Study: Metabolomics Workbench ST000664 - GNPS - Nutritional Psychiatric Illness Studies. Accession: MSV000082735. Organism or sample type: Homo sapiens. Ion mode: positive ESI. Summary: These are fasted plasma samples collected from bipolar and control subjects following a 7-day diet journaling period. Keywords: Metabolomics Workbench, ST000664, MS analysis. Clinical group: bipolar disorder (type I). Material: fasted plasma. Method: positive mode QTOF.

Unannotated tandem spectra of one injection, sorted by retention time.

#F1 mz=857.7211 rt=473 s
>50%: 799.6626 | 15-50%: 184.0739 857.7132

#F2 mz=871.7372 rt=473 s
>50%: 813.6792 | 15-50%: 184.0741 | <15%: 871.7325

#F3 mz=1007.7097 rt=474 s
>50%: 813.6816 | 15-50%: 1007.7054 | <15%: 184.0739

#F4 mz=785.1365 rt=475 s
>50%: 604.6013 766.6555 | 15-50%: 184.0736 264.2690 605.6012 767.6602 | <15%: 252.2705 265.2728 282.2800 586.5892 587.5873 588.6058 622.6058 760.5768

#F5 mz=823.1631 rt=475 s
>50%: 809.6475 810.6533 | 15-50%: 184.0738 626.5835 750.5692 751.5703 776.5938 777.5919 823.1578 | <15%: 627.5826 639.5929 652.5976 653.5980 763.5772

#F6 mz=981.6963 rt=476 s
>50%: 787.6660 | 15-50%: 981.6904 | <15%: 184.0737

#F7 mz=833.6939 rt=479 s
>50%: 775.6354 | <15%: 184.0735 650.5846 774.5790 774.6282

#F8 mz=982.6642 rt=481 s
>50%: 788.6686 | <15%: 184.0740 787.6661

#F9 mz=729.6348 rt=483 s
>50%: 729.6242 | <15%: 59.0623 62.0178 116.1127 184.0733 338.2836 340.2957 432.3067 664.4209 669.4416 727.2748

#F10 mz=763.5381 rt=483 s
>50%: 184.0736 195.0365 | 15-50%: 185.0759 | <15%: 116.9676 617.4940 761.2088

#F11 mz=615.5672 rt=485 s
>50%: 580.5253 | 15-50%: 314.2764 315.2798 341.2953 615.5614 | <15%: 313.2716 316.2827 339.2871 340.2954 342.3002 578.5204 579.5245 598.5421

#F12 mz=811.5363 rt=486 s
>50%: 184.0738 617.5096 752.5837 793.6705 | 15-50%: 217.0185 628.5905 631.6236 787.6693 809.6503 811.5347 | <15%: 262.2527 613.6075 751.5787 776.5927

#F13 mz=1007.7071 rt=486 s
>50%: 813.6820 | 15-50%: 1007.7056 | <15%: 184.0737

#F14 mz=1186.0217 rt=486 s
>50%: 617.5086 | 15-50%: 591.4946 1186.0131

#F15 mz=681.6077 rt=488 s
>50%: 681.6017 | 15-50%: 59.0629 664.4520 | <15%: 60.0652 440.2034 495.2640 496.2689 552.3301 608.3915

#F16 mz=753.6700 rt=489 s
>50%: 693.4954 | 15-50%: 59.0621 321.2112 362.2734 633.4718 | <15%: 361.2746 364.2694 392.2965 393.2976 480.3813 612.5358 612.5483 694.4927 723.5768

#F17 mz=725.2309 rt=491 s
>50%: 725.2271 | 15-50%: 59.0635 621.0430 643.5221 | <15%: 195.0334 427.0057 427.0139 445.0213 578.5181 603.0164 643.5594 664.9894 665.0193 666.4723

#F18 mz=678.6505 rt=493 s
>50%: 678.6497 | <15%: 59.0628 262.2531 379.2803 381.2945 413.3170 535.3131 580.5366 602.5889 602.6028 620.5984 643.6355 660.6240 661.5739

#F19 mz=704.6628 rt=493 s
>50%: 704.6647 | <15%: 59.0623 86.0993 173.1232 184.0737 185.0755 283.0633 628.5934 646.6306 669.5295 669.6172 702.4109

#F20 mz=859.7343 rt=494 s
>50%: 801.6815 | 15-50%: 859.7275 | <15%: 184.0733

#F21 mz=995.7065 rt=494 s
>50%: 801.6812 | 15-50%: 995.7066 | <15%: 184.0731

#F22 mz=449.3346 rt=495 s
>50%: 59.0631 449.3384 | 15-50%: 195.0414 196.0401 419.8086 420.3240 | <15%: 81.0744 116.9709 177.0867 253.0927 389.0584 419.3215

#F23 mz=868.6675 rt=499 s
>50%: 868.6734 | 15-50%: 810.5967 | <15%: 184.0734 185.0840 606.4524 764.4365 783.5822 826.1135 835.6452 837.6374 837.6679 838.6627

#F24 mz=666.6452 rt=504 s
>50%: 666.6412 | 15-50%: 369.3502 648.6233 | <15%: 59.0627 262.2531 311.2934 337.2768 524.9832 590.5908 630.6057 630.6299 631.5658 646.6112 649.5523

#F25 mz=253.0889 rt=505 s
>50%: 116.9686 195.0364 | 15-50%: 59.0629 | <15%: 134.9783 253.0886

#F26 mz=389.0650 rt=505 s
>50%: 195.0364 | 15-50%: 116.9680 371.0522 | <15%: 134.9785 389.0633

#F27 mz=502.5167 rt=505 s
>50%: 107.0732 502.5144 | 15-50%: 289.2765 303.2860 485.4951 | <15%: 57.0751 89.0620 308.2056 485.3380 485.3614

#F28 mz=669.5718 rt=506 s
>50%: 59.0636 | <15%: 195.0356

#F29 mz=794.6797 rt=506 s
>50%: 794.6840 | <15%: 184.0745 195.0372 196.0392 252.2699 264.2681 282.2779 614.6245 614.6544 616.6317 616.6529 632.6395 653.5368 735.5350

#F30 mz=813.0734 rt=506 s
>50%: 632.6343 794.6874 | 15-50%: 264.2698 | <15%: 184.0739 217.0179 614.6226 619.5271 633.6394 650.6433 795.6898

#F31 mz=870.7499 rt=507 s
>50%: 812.6145 870.7443 | 15-50%: 184.0735 | <15%: 575.5087 580.5255 581.5291 632.6354 794.6830 810.6478 811.5682 812.5699 812.6910 852.7234

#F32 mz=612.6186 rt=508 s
>50%: 313.2738 339.2895 577.5168 | 15-50%: 595.5316 | <15%: 579.5271 594.6127

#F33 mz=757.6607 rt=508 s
>50%: 697.5197 757.6671 | 15-50%: 184.0734 637.5005 | <15%: 59.0619 295.1945 323.2314 324.2303 342.2385 636.4978 696.4918 696.5219 698.4736 740.5559

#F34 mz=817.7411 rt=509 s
>50%: 184.0733 | 15-50%: 185.0766 | <15%: 186.0779 799.6872 815.0795

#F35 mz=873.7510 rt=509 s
>50%: 815.6967 | 15-50%: 184.0735 | <15%: 873.7529

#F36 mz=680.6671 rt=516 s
>50%: 680.6642 | 15-50%: 59.0631 | <15%: 381.3023 383.3173 407.3167 495.2691 521.4539 551.3275 575.5024 603.5298 604.5995 607.3896 622.6148 663.4523

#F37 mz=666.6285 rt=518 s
>50%: 631.5608 666.6356 | 15-50%: 339.2898 367.3224 369.3481 648.6280 | <15%: 59.0634 264.2692 311.2987 337.2724 341.2994 618.6230 630.6137 649.5731

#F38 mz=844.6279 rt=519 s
>50%: 184.0739 786.5984 | 15-50%: 195.0365 837.6862 | <15%: 196.0392 778.5988 792.6295

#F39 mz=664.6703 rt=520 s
>50%: 664.6656 | 15-50%: 59.0625 | <15%: 278.2831 279.2867 496.2626 606.6095 608.3990 628.6324 629.5229 629.5536 646.5597 646.6360 647.5090 647.5408

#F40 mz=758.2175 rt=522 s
>50%: 758.2150 | 15-50%: 184.0734 | <15%: 124.9992 147.0661 221.0830 281.0533 299.0613 341.0186 355.0708 415.0393 429.0912 503.1058

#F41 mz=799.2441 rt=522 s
>50%: 217.0181 411.0468 | 15-50%: 605.0761 799.2477 | <15%: 184.0738 393.0346 587.0627

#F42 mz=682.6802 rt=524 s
>50%: 682.6810 | 15-50%: 59.0629 | <15%: 264.2713 265.2711 369.3556 553.3274 601.6120 606.6200 619.6193 624.6286 637.6187 637.6434 647.5857 665.4603

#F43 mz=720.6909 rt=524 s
>50%: 720.6951 | 15-50%: 579.5316 | <15%: 59.0631 184.0739 589.4615 605.5508 609.8517 635.5482 644.6323 662.6309

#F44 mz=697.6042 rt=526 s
>50%: 697.6104 | 15-50%: 59.0623 | <15%: 250.2508 264.2633 369.3446 369.3603 370.3532 413.3277 580.5385 582.5405 618.6178 618.6323 621.6088 636.6378

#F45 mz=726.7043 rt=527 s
>50%: 726.7031 | <15%: 59.0629 165.0871 337.2628 369.3571 467.3963 467.4272 495.4386 495.4557 593.4960 667.4892 668.6506 685.4421 709.6113

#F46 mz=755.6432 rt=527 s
>50%: 755.6427 | <15%: 59.0627 184.0747 453.3540 454.3621 481.3888 580.5436 640.5711 670.6063 670.6380 693.5756 695.5164 695.5405 753.2183

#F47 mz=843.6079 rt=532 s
>50%: 649.5624 843.5969 | 15-50%: 184.0724 217.0168 | <15%: 59.0635 195.0345 218.0209 219.0217 647.5400 648.5632 723.5487 783.5753 785.5876 825.7111

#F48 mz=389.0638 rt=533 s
>50%: 195.0362 | 15-50%: 116.9683 371.0553 | <15%: 134.9789 389.0645

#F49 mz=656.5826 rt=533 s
>50%: 383.3164 656.5766 | 15-50%: 355.2847 551.5004 | <15%: 313.2722 341.3054 411.3284 411.3532 439.3800 523.4723 579.5275 607.5694 621.5740 639.5396

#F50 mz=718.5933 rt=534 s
>50%: 495.4383 718.5911 | 15-50%: 445.3311 473.3608 | <15%: 161.1318 184.0725 501.3937

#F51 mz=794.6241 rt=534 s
>50%: 794.6150 | 15-50%: 571.4702 | <15%: 161.1329 184.0729 311.2511 493.3866 495.4015 499.3768 501.3929 523.3742 525.3919 605.5464 734.5104 777.5925

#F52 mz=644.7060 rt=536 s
>50%: 609.5695 | 15-50%: 342.3093 343.3123 | <15%: 341.3058 607.5667 608.5687 627.5836

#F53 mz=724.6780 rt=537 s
>50%: 724.6795 | 15-50%: 100.1135 664.5245 | <15%: 83.0873 323.2273 324.2293 341.2361 342.2390 379.2475 380.2571 663.5192 707.5102

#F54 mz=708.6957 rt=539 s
>50%: 708.6944 | 15-50%: 59.0634 | <15%: 264.2697 409.3313 411.3459 435.3461 437.3643 491.4102 521.4569 575.5022 603.5319 632.6313 650.6412 706.4170

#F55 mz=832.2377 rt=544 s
>50%: 832.2374 | 15-50%: 355.0706 | <15%: 184.0727 221.0848 266.9995 281.0529 299.0601 341.0168 415.0378 429.0909 503.1057 577.1286 649.5109 815.2139

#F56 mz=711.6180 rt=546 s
>50%: 711.6197 | 15-50%: 59.0632 | <15%: 60.0661 165.0965 635.6459 652.4717 653.6630 676.6312

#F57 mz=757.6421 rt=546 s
>50%: 757.6451 | <15%: 59.0630 184.0756 381.1877 613.8915 653.5577 672.6209 672.6542 675.5430 675.6406 675.6816 695.5927 721.4752 721.4985

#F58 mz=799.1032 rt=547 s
>50%: 217.0178 411.0462 | 15-50%: 605.0723 799.1027 | <15%: 587.0602

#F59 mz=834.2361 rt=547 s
>50%: 834.2382 | <15%: 184.0729 195.0351 281.0526 355.0713 356.0702 357.0658 535.4225 549.4867 561.4538 575.4913 589.4822 651.5308 817.6835

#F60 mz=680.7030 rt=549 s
>50%: 663.4562 680.7025 | 15-50%: 59.0629 369.3516 | <15%: 367.3409 495.2646 495.2861 551.3179 551.3353 607.3765 607.3953 622.6448 645.5514 645.5836

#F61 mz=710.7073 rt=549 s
>50%: 710.7120 | 15-50%: 493.4250 | <15%: 59.0628 437.3527 439.3781 465.3968 467.4090 521.4540 521.4741 634.6440 647.6429 652.6423 652.6663 686.6411

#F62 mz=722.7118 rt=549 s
>50%: 722.7120 | <15%: 59.0628 161.1324 369.3529 423.3477 425.3622 521.4522 522.5135 607.5638 623.6487 646.6528 664.6663 671.5707 705.5057

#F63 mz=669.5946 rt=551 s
>50%: 669.5886 | 15-50%: 634.5764 | <15%: 59.0627 329.2400 369.3512 369.3593 370.3481 393.0312 403.2786 652.6664 661.5737 667.4337

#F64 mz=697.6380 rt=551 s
>50%: 697.6336 | 15-50%: 59.0625 | <15%: 437.3672 452.3817 538.4879 582.5425 606.5395 606.5725 634.6423 652.6416 652.6584 662.6321 679.6876 680.6200

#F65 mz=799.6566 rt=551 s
>50%: 799.6543 | 15-50%: 411.0454 | <15%: 59.0632 184.0725 217.0172 412.0495 574.4810 575.4957 576.4877 605.0626 605.0898 606.0693 781.7122 797.0418

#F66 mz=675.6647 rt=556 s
>50%: 640.6256 | 15-50%: 360.3517 | <15%: 638.5773 641.6913 642.0698 642.2866 642.4836 642.6699 658.6380 675.6613

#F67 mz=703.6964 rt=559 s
>50%: 703.6906 | <15%: 184.0729 343.2608 344.2604 423.3357 615.4731 640.6214 685.5581 701.4525

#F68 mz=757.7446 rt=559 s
>50%: 675.5840 757.7374 | 15-50%: 100.1129 697.5854 | <15%: 184.0724 337.2392 338.2433

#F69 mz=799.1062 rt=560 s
>50%: 217.0181 411.0464 | 15-50%: 575.5012 605.0740 799.1003 | <15%: 499.3732 527.4116 576.5019

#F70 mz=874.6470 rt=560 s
>50%: 680.6195 874.6476 | 15-50%: 217.0182 | <15%: 575.5024 577.5141 601.5140

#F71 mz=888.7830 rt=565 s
>50%: 589.4807 591.4963 601.5172 | 15-50%: 575.5012 615.4964 871.7366 | <15%: 567.4388 569.4561 577.5168 603.5322 617.5123 803.6129 853.7249

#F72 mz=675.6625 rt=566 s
>50%: 640.6271 | 15-50%: 360.3529 | <15%: 675.6606

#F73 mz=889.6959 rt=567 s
>50%: 590.4861 592.5019 602.5202 872.7385 | 15-50%: 576.5071 589.4840 591.4987 601.5219 615.5002 616.5031 | <15%: 59.0628 575.5034 604.5370 804.6188

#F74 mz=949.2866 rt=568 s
>50%: 949.2823 | <15%: 59.0631 195.0354 743.4435 804.4991 867.6937 946.2156

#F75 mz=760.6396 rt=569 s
>50%: 184.0730 537.4857 | 15-50%: 487.3740 501.3933 | <15%: 161.1309 185.0758 473.3550 577.5148 675.5843

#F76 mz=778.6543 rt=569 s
>50%: 743.6162 778.6588 | 15-50%: 473.3254 761.6275 | <15%: 221.0480 237.0439 461.2924 479.3919 489.3295 491.3377 713.5563 725.5999 731.5811 760.6508

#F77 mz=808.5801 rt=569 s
>50%: 808.5762 | 15-50%: 549.4859 | <15%: 146.9814 184.0735 535.4327 577.5118 603.5173 625.5150 721.4608 749.5032 749.5614 773.6048 775.5707 791.6704

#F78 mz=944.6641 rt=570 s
>50%: 569.3294 944.6704 | 15-50%: 341.3064 359.3187 483.3853 927.6522 | <15%: 471.2164 553.2972 597.4313 599.5106 625.4543 625.4869 909.7600 927.6160

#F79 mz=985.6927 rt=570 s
>50%: 985.6924 | <15%: 59.0630 195.0338 253.0919 673.4944 673.5162 674.5219 791.6136 791.6490 900.4941 900.6891 900.7715 923.4772 968.7490

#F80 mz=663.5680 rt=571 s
>50%: 663.5585 | 15-50%: 369.3509 | <15%: 149.1310 243.2109 277.2171 293.2080 294.2133 295.2257 495.2662 551.3314 607.3900 624.6415 645.6747

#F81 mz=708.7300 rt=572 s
>50%: 708.7324 | 15-50%: 369.3517 673.6059 691.6149 | <15%: 59.0640 255.2144 303.2234 367.3282 367.3622 370.3467 371.3544 411.3553 650.6932 673.5602

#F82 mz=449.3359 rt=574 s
>50%: 59.0624 449.3421 | <15%: 116.9708 195.0346 255.0014 298.1684

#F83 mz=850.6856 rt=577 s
>50%: 850.6871 | 15-50%: 627.5365 | <15%: 161.1321 339.2898 501.3907 525.3928 527.4033 551.4107 553.4102 577.4230 799.6276 815.6561 815.6737 833.6760

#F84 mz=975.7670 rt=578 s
>50%: 975.7753 | 15-50%: 781.6168 | <15%: 59.0632 193.0230 253.0911 599.4990 780.6150 780.6532 781.5278 805.6332 890.5972 893.7045 913.5781 915.6269

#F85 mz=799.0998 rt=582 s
>50%: 217.0186 411.0460 | 15-50%: 605.0717 799.1011 | <15%: 587.0649 795.6472

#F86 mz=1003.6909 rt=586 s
>50%: 1003.6918 | 15-50%: 195.0361 809.6621 921.6945 | <15%: 116.9688 184.0738 809.5768 809.6147 821.6520 918.5540 918.7080 921.7606 943.4982 943.5411

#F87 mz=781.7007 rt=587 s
>50%: 781.6996 | 15-50%: 59.0628 | <15%: 184.0759 483.4402 508.4404 598.4927 721.4708 722.4812 746.6179 746.6564

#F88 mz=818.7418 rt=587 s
>50%: 520.4423 521.4479 522.4576 523.4594 601.5077 801.6860 | 15-50%: 519.4327 545.4485 546.4575 547.4622 573.4797 574.4893 575.4908 600.5024

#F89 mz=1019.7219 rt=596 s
>50%: 195.0358 825.6776 1019.7153 | 15-50%: 824.6802 | <15%: 116.9690 217.0185 823.6741 849.6800

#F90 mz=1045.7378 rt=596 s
>50%: 195.0365 1045.7352 | <15%: 116.9669 823.6639 851.6962

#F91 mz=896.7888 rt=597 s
>50%: 598.4893 599.4944 600.5046 601.5090 879.7316 | 15-50%: 574.4889 575.4920 596.4708 597.4805 602.5173 603.5248 | <15%: 573.4850 624.5046 625.5092
